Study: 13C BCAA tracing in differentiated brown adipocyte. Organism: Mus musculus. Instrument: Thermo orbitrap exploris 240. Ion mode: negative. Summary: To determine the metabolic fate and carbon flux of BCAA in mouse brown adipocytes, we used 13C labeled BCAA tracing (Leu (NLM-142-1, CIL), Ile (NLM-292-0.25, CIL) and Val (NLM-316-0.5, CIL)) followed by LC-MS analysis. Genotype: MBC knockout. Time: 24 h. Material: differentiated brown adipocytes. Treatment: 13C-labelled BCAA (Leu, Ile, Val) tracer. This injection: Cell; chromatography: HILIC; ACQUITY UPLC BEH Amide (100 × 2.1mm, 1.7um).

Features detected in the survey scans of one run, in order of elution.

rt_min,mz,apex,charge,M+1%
2.13,234.0985,2.1e5,-,-
2.13,233.0100,1.9e5,-,-
2.13,175.0432,1.6e5,-,-
2.13,194.0536,1.2e5,-,-
2.13,276.9431,1.1e5,-,-
2.13,127.0151,9.6e4,-,-
2.13,330.9563,9.6e4,-,-
2.13,95.9761,8.3e4,-,-
2.13,345.0912,7.4e4,-,-
2.13,278.0365,7.4e4,-,-
2.13,311.0443,7.2e4,-,-
2.15,285.0106,4.2e5,-,-
2.15,137.0456,3.2e5,-,-
2.15,117.0194,2.9e5,-,-
2.15,85.0295,2.9e5,-,-
2.15,267.0908,2.6e5,-,-
2.15,292.9769,2.4e5,-,-
2.15,373.2957,2.3e5,-,-
2.15,103.0037,2.2e5,-,-
2.15,308.1353,2.1e5,-,-
2.15,106.0425,2.1e5,-,-
2.15,178.0510,1.9e5,-,-
2.15,412.9047,1.7e5,-,-
2.15,235.1817,1.7e5,-,-
2.15,112.9993,1.5e5,-,-
2.15,145.0871,1.3e5,-,-
2.15,150.0232,1.2e5,-,-
2.15,256.9577,1.0e5,-,-
2.15,200.0024,1.0e5,-,-
2.15,234.0078,9.6e4,-,-
2.15,355.0878,8.9e4,-,-
2.15,214.0584,8.8e4,-,-
2.15,275.0571,8.3e4,-,-
2.15,350.1817,7.6e4,-,-
2.16,177.0405,9.7e5,1,8
2.16,256.2364,4.1e5,-,-
2.16,237.0617,3.7e5,-,-
2.16,151.0676,1.6e5,-,-
2.16,162.0197,1.4e5,-,-
2.16,112.0153,1.3e5,-,-
2.16,197.0124,1.2e5,-,-
2.16,204.0879,9.8e4,-,-
2.16,202.0627,9.6e4,-,-
2.16,103.0312,9.3e4,-,-
2.16,264.1091,8.1e4,-,-
2.16,84.0091,8.1e4,-,-
2.16,151.0690,7.6e4,-,-
2.16,195.0412,7.4e4,-,-
2.16,222.9533,6.9e4,-,-
2.18,107.0503,8.0e5,-,-
2.18,253.0207,2.6e5,-,-
2.18,233.9788,1.3e5,-,-
2.18,147.0453,1.1e5,-,-
2.18,319.0106,1.1e5,-,-
2.18,191.0019,1.1e5,-,-
2.18,231.0874,8.9e4,-,-
2.18,213.1859,8.8e4,-,-
2.18,160.0252,8.6e4,-,-
2.18,212.0058,8.6e4,-,-
2.18,235.1200,7.0e4,-,-
2.19,157.1234,3.2e5,-,-
2.19,233.9244,3.2e5,-,-
2.19,365.1174,2.1e5,-,-
2.19,305.0449,1.7e5,-,-
2.19,295.1401,1.4e5,-,-
2.19,179.0300,1.3e5,-,-
2.19,270.0733,1.2e5,-,-
2.19,103.0401,1.2e5,-,-
2.19,174.9622,1.2e5,-,-
2.19,163.0613,1.1e5,-,-
2.19,213.0771,1.1e5,-,-
2.19,325.0447,1.1e5,-,-
2.19,169.0871,9.0e4,-,-
2.19,136.0405,7.7e4,-,-
2.19,278.9978,7.2e4,-,-
2.21,235.0824,5.0e5,-,-
2.21,309.0707,3.9e5,1,18
2.21,256.9614,3.6e5,-,-
2.21,203.0864,2.5e5,-,-
2.21,365.0112,2.4e5,-,-
2.21,171.1391,2.1e5,-,-
2.21,238.0934,2.0e5,-,-
2.21,199.1706,2.0e5,-,-
2.21,327.1300,1.8e5,-,-
2.21,391.0734,1.5e5,-,-
2.21,234.9760,1.2e5,-,-
2.21,169.0274,1.1e5,-,-
2.21,326.1542,9.7e4,-,-
2.21,305.0234,9.3e4,-,-
2.21,369.0912,9.2e4,-,-
2.21,316.9824,7.8e4,-,-
2.21,153.0679,7.5e4,-,-
2.21,334.9388,7.3e4,-,-
2.21,205.0289,6.8e4,-,-
2.21,383.0219,6.8e4,-,-
2.22,213.0174,7.0e5,-,-
2.22,163.0401,3.2e5,-,-
2.22,215.0144,3.0e5,-,-
2.22,214.0490,1.8e5,-,-
2.22,303.0854,7.6e4,-,-
2.22,135.0664,6.7e4,-,-
2.23,184.0615,1.9e5,-,-
2.23,195.0140,1.1e5,-,-
2.23,93.0346,9.7e4,-,-
2.23,339.0942,8.5e4,-,-
2.25,253.0001,6.7e5,-,-
2.25,202.0837,6.3e5,1,9
2.25,171.9966,4.8e5,-,-
2.25,399.0714,2.1e5,-,-
2.25,96.9600,1.8e5,-,-
2.25,202.0665,1.3e5,-,-
2.25,118.9696,1.0e5,-,-
2.25,179.0408,9.1e4,-,-
2.25,208.9346,8.1e4,-,-
2.25,195.0875,7.7e4,-,-
2.26,306.1309,5.1e5,1,14
2.26,203.0743,3.7e5,-,-
2.26,228.9556,2.5e5,-,-
2.26,203.0869,2.2e5,-,-
2.26,277.0126,1.7e5,-,-
2.26,201.0172,1.4e5,-,-
2.26,231.0988,1.2e5,-,-
2.26,283.0203,1.0e5,-,-
2.26,282.0864,8.5e4,-,-
2.26,335.0034,8.0e4,-,-
2.28,202.0725,6.2e5,-,-
2.28,116.9725,2.3e5,-,-
2.28,364.9827,2.0e5,-,-
2.28,373.0208,1.9e5,-,-
2.28,170.9907,1.6e5,-,-
2.28,273.0728,1.5e5,-,-
2.28,229.0745,8.1e4,-,-
2.28,226.0293,7.0e4,-,-
2.29,261.0382,9.8e5,-,-
2.29,191.0133,6.8e5,-,-
2.29,119.0171,1.7e5,-,-
2.29,230.9525,9.3e4,-,-
2.29,323.0542,8.6e4,-,-
2.29,171.0063,7.3e4,-,-
2.31,255.9746,7.1e5,-,-
2.31,299.0774,2.0e5,-,-
2.31,340.9516,1.1e5,-,-
2.31,252.9677,7.5e4,-,-
2.31,227.0600,7.1e4,-,-
2.31,397.0330,6.8e4,-,-
2.31,351.2205,6.8e4,-,-
2.32,183.0436,6.2e5,-,-
2.32,236.9937,2.7e5,-,-
2.32,357.0824,2.4e5,-,-
2.32,271.9487,1.1e5,-,-
2.32,351.0500,7.0e4,-,-
2.32,191.0562,6.8e4,-,-
2.32,303.1033,6.7e4,-,-
2.34,407.1095,7.4e5,1,24
2.34,298.0782,1.9e5,-,-
2.34,245.1144,1.5e5,-,-
2.34,262.0415,1.2e5,-,-
2.34,273.0563,8.2e4,-,-
2.34,216.9909,7.7e4,-,-
2.35,179.9890,5.3e5,-,-
2.35,349.1038,4.5e5,1,21
2.35,295.1036,3.4e5,-,-
2.35,113.9914,2.5e5,-,-
2.35,187.0194,1.3e5,-,-
2.35,238.9907,1.0e5,-,-
2.35,198.9804,1.0e5,-,-
2.35,317.0994,8.4e4,-,-
2.35,297.1193,6.9e4,-,-
2.36,185.0223,3.9e5,-,-
2.36,271.0592,2.3e5,-,-
2.36,328.1253,2.0e5,-,-
2.36,381.0590,2.0e5,-,-
2.36,329.0881,9.8e4,-,-
2.36,217.0175,7.3e4,-,-
2.36,173.0819,6.8e4,-,-
2.38,325.1507,5.4e5,-,-
2.38,202.0739,4.4e5,-,-
2.38,143.9915,2.7e5,-,-
2.38,87.0451,1.9e5,-,-
2.38,212.0412,1.7e5,-,-
2.38,181.0399,1.0e5,-,-
2.38,271.0824,9.1e4,-,-
2.39,79.9573,1.9e5,-,-
2.39,178.9882,1.1e5,-,-
2.39,143.0714,8.2e4,-,-
2.41,163.0401,4.4e5,-,-
2.41,182.9887,1.7e5,-,-
2.42,219.9897,1.7e5,-,-
2.42,166.0146,1.5e5,-,-
2.42,184.0426,7.2e4,-,-
2.42,182.0295,6.7e4,-,-
2.43,203.0326,6.3e5,1,11
2.43,181.0004,3.3e5,-,-
2.43,253.0931,2.5e5,-,-
2.43,255.0472,1.6e5,-,-
2.43,206.0072,1.5e5,-,-
2.43,97.0407,1.4e5,-,-
2.43,130.9574,7.1e4,-,-
2.45,268.0789,8.8e4,-,-
2.46,94.9808,5.1e5,-,-
2.46,225.0981,2.4e5,-,-
2.46,265.0471,1.7e5,-,-
2.46,193.0719,1.6e5,-,-
2.46,205.0828,9.3e4,-,-
2.46,167.9972,8.6e4,-,-
2.47,217.0030,2.5e5,-,-
2.47,121.0309,1.3e5,-,-
2.47,241.0598,9.3e4,-,-
2.47,184.0362,7.7e4,-,-
2.47,184.0431,7.5e4,-,-
2.49,130.0137,2.5e5,-,-
2.49,211.0282,2.3e5,-,-
2.49,181.0370,1.4e5,-,-
2.49,181.0177,1.3e5,-,-
2.49,228.0282,1.1e5,-,-
2.50,268.0214,3.1e5,-,-
2.50,229.0485,8.8e4,-,-
2.51,209.9491,9.6e5,-,-
2.51,109.9421,8.3e4,-,-
2.53,231.0276,1.8e5,-,-
2.53,305.1357,6.8e4,-,-
2.53,374.2213,6.8e4,-,-
2.54,401.2404,3.5e5,-,-
2.56,264.0127,4.0e5,-,-
2.56,243.1796,1.5e5,-,-
2.56,338.0415,7.2e4,-,-
2.57,165.0193,6.0e5,-,-
2.57,135.0664,1.5e5,-,-
2.57,340.0104,1.1e5,-,-
2.57,281.0880,1.1e5,-,-
2.57,305.0071,1.1e5,-,-
2.57,315.0836,9.2e4,-,-
2.57,305.1721,8.1e4,-,-
2.57,279.0723,7.8e4,-,-
2.57,374.0103,7.2e4,-,-
2.58,289.0332,7.7e5,1,17
2.58,139.9825,2.4e5,-,-
2.58,280.0675,1.7e5,-,-
2.58,202.0924,1.6e5,-,-
2.58,399.0306,1.6e5,-,-
2.58,426.2608,1.1e5,-,-
2.58,279.9867,8.5e4,-,-
2.60,202.0715,9.3e5,-,-
2.60,182.9966,2.3e5,-,-
2.60,322.9789,2.1e5,-,-
2.60,278.0519,1.6e5,-,-
2.60,416.0218,8.5e4,-,-
2.61,222.9643,8.4e5,-,-
2.61,199.0109,1.0e5,-,-
2.61,402.2438,9.8e4,-,-
2.63,212.9807,9.4e5,1,13
2.63,231.9436,2.7e5,-,-
2.63,225.0436,1.6e5,-,-
2.63,270.0886,1.6e5,-,-
2.63,238.9384,1.5e5,-,-
2.63,233.0304,9.1e4,-,-
2.63,339.9425,8.8e4,-,-
2.63,418.0061,7.8e4,-,-
2.63,243.8994,7.6e4,-,-
2.63,348.9898,7.6e4,-,-
2.63,224.9601,7.4e4,-,-
2.63,251.0410,7.1e4,-,-
2.63,200.9455,6.9e4,-,-
2.64,181.0004,2.9e5,-,-
2.64,182.9966,2.1e5,-,-
2.64,162.9400,2.1e5,-,-
2.64,316.9213,1.9e5,-,-
2.64,736.0064,1.5e5,-,-
2.64,207.9535,1.5e5,-,-
2.64,293.0419,1.4e5,-,-
2.64,161.9137,1.2e5,-,-
2.64,234.9696,1.2e5,-,-
2.64,392.9191,9.9e4,-,-
2.64,283.0421,8.6e4,-,-
2.64,356.1711,8.0e4,-,-
2.64,249.0627,7.6e4,-,-
2.64,281.1509,7.5e4,-,-
2.64,193.0354,7.4e4,-,-
2.64,247.9176,7.1e4,-,-
2.64,332.8954,7.0e4,-,-
2.66,116.9286,7.8e5,-,-
2.66,285.0105,3.3e5,-,-
2.66,281.9845,2.9e5,-,-
2.66,86.0249,2.5e5,-,-
2.66,199.0137,2.4e5,-,-
2.66,509.2887,2.4e5,1,37
2.66,79.9573,1.9e5,-,-
2.66,298.9628,1.6e5,-,-
2.66,275.0458,1.3e5,-,-
2.66,401.8984,1.2e5,-,-
2.66,201.0709,1.2e5,-,-
2.66,154.0371,1.1e5,-,-
2.66,289.1018,9.3e4,-,-
2.66,364.9632,8.7e4,-,-
2.66,201.0070,8.6e4,-,-
2.66,166.0226,6.8e4,-,-
2.66,308.0625,6.8e4,-,-
2.67,498.2897,4.9e5,1,33
2.67,87.0195,3.0e5,-,-
2.67,86.9982,2.2e5,-,-
2.67,80.9652,1.4e5,-,-
2.67,384.0981,1.2e5,-,-
2.67,86.9934,1.1e5,-,-
2.67,344.0192,8.8e4,-,-
2.67,90.0277,8.6e4,-,-
2.67,202.9774,8.3e4,-,-
2.67,366.9609,8.3e4,-,-
2.67,201.0585,7.9e4,-,-
2.69,307.0050,1.0e6,1,20
2.69,198.0102,9.5e5,-,-
2.69,180.0336,9.0e5,-,-
2.69,195.0876,7.2e5,-,-
2.69,136.0882,3.2e5,-,-
2.69,185.0396,3.0e5,-,-
2.69,87.0182,2.3e5,-,-
2.69,187.9605,2.0e5,-,-
2.69,255.9683,1.2e5,-,-
2.69,186.0773,1.2e5,-,-
2.69,173.0400,9.3e4,-,-
2.69,323.1978,7.9e4,-,-
2.70,202.0886,3.0e5,-,-
2.70,307.9421,2.3e5,-,-
2.70,87.0160,2.1e5,-,-
2.70,250.0569,1.4e5,-,-
2.70,124.9841,1.3e5,-,-
2.70,339.1293,1.2e5,-,-
2.70,126.9051,1.1e5,-,-
2.70,323.9161,8.5e4,-,-
2.70,204.9466,8.5e4,-,-
2.70,309.1194,7.4e4,-,-
2.72,223.0824,7.3e5,-,-
2.72,267.0723,2.6e5,-,-
2.72,171.0430,2.4e5,-,-
2.72,105.0194,2.3e5,-,-
2.72,197.0569,1.8e5,-,-
2.72,88.0140,1.6e5,-,-
2.72,87.0298,1.4e5,-,-
2.73,133.0781,7.7e5,-,-
2.73,247.9848,5.6e5,-,-
2.73,247.0896,4.0e5,-,-
2.73,417.0027,2.3e5,-,-
2.73,163.0400,2.2e5,-,-
2.73,195.9455,1.6e5,-,-
2.73,432.9766,1.2e5,-,-
2.73,357.9822,1.0e5,-,-
2.73,134.0471,8.9e4,-,-
2.73,263.9588,8.8e4,-,-
2.73,202.0359,8.1e4,-,-
2.73,202.1010,7.2e4,-,-
2.74,237.0553,2.0e5,-,-
2.74,215.0328,1.4e5,-,-
2.74,241.0695,8.0e4,-,-
2.76,253.0315,1.4e5,-,-
2.76,170.0153,1.4e5,-,-
2.76,95.0250,1.2e5,-,-
2.76,200.0170,1.2e5,-,-
2.76,285.1193,1.1e5,-,-
2.76,202.0584,9.4e4,-,-
2.76,229.9450,9.2e4,-,-
2.77,177.0227,3.2e5,-,-
2.77,113.9914,2.1e5,-,-
2.77,483.2731,1.2e5,-,-
2.77,230.0240,1.0e5,-,-
2.77,418.0691,9.3e4,-,-
2.77,160.9414,9.3e4,-,-
2.77,253.0402,9.0e4,-,-
2.77,243.0762,7.2e4,-,-
2.77,228.0451,6.9e4,-,-
2.79,202.0739,6.2e5,-,-
2.79,119.9470,4.8e5,-,-
2.79,239.0773,1.9e5,-,-
2.79,202.0663,1.4e5,-,-
2.79,132.0748,9.4e4,-,-
2.79,482.2608,9.1e4,-,-
2.79,416.0219,7.6e4,-,-
2.79,139.9910,6.8e4,-,-
2.80,165.0782,2.3e5,-,-
2.80,127.0168,1.2e5,-,-
2.80,340.1246,1.0e5,-,-
2.80,294.1793,7.9e4,-,-
2.80,280.9231,7.3e4,-,-
2.80,96.0091,7.2e4,-,-
2.80,226.0206,6.8e4,-,-
2.82,202.0724,9.0e5,-,-
2.82,391.9819,9.8e4,-,-
2.82,230.0236,9.5e4,-,-
2.82,259.9901,7.6e4,-,-
2.82,85.9996,7.5e4,-,-
2.82,87.0317,7.2e4,-,-
2.83,203.0865,3.2e5,-,-
2.83,84.0091,3.0e5,-,-
2.83,112.0041,2.9e5,-,-
2.83,87.0149,2.7e5,-,-
2.83,300.9880,2.3e5,-,-
2.83,86.9988,2.2e5,-,-
2.83,163.0400,2.1e5,-,-
2.83,254.9655,2.0e5,-,-
2.83,176.0023,1.9e5,-,-
2.83,395.0079,1.0e5,-,-
2.83,289.9023,9.0e4,-,-
